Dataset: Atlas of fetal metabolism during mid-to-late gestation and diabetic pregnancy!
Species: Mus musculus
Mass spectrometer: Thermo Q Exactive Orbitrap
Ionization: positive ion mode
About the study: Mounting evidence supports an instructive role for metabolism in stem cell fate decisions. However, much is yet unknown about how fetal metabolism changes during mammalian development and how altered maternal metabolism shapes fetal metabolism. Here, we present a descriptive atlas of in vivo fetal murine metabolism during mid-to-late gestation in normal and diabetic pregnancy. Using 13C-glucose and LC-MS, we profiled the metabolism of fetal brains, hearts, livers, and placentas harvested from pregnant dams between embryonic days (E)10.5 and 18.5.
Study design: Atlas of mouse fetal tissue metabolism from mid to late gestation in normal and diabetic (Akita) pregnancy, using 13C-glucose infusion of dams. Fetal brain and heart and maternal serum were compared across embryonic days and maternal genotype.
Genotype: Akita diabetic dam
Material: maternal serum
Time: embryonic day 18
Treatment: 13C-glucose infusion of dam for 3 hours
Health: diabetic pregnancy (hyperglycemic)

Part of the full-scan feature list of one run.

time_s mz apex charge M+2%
1566 257.2207 3.9e3 - -
1566 139.0861 3.8e3 - -
1570 212.0138 3.1e4 - -
1570 214.2519 4.8e3 - -
1570 139.0749 4.2e3 - -
1577 200.2364 7.4e3 - -
1577 225.1835 4.5e3 - -
1577 171.1035 4.2e3 - -
1577 245.2097 3.8e3 - -
1577 280.1529 3.6e3 - -
1577 278.0830 3.5e3 - -
1581 213.1950 7.0e3 - -
1581 187.2241 4.9e3 - -
1584 214.2158 5.4e3 - -
1584 500.8872 3.7e3 - -
1587 174.1846 6.2e3 - -
1587 134.0805 5.0e3 - -
1587 161.1166 4.0e3 - -
1591 158.1898 3.3e4 - -
1591 212.0101 2.3e4 - -
1591 171.0892 1.1e4 - -
1591 170.1535 5.0e3 - -
1591 194.1535 4.0e3 - -
1591 242.2828 3.7e3 - -
1594 212.1742 2.9e4 - -
1598 186.2209 3.3e4 - -
1608 215.1014 4.5e3 - -
1608 306.2985 3.7e3 - -
1612 191.1270 5.3e3 - -
1612 258.2051 4.5e3 - -
1612 141.0653 4.2e3 - -
1612 422.1832 3.9e3 - -
1612 215.1381 3.9e3 - -
1612 140.0701 3.7e3 - -
1615 205.1175 4.0e3 - -
1615 324.1425 4.0e3 - -
1615 468.3872 3.9e3 - -
1615 145.9849 3.8e3 - -
1619 213.0935 1.7e4 - -
1622 230.2101 4.6e3 - -
1622 288.1944 4.4e3 - -
1622 452.3926 4.1e3 - -
1622 241.1786 4.0e3 - -
1622 224.1276 3.9e3 - -
1629 424.3609 4.2e3 - -
1629 136.1044 4.0e3 - -
1629 188.1639 3.8e3 - -
1632 223.1680 4.9e3 - -
1632 243.1368 4.2e3 - -
1632 120.0806 3.6e3 - -
1636 198.0963 4.7e3 - -
1636 216.2313 4.4e3 - -
1643 268.1529 4.2e3 - -
1643 206.0882 3.6e3 - -
1647 129.0906 3.8e3 - -
1647 205.1427 3.8e3 - -
1650 257.2207 4.2e3 - -
1650 231.1580 4.0e3 - -
1650 341.2165 3.8e3 - -
1654 212.1256 3.3e4 - -
1654 260.1479 3.4e3 - -
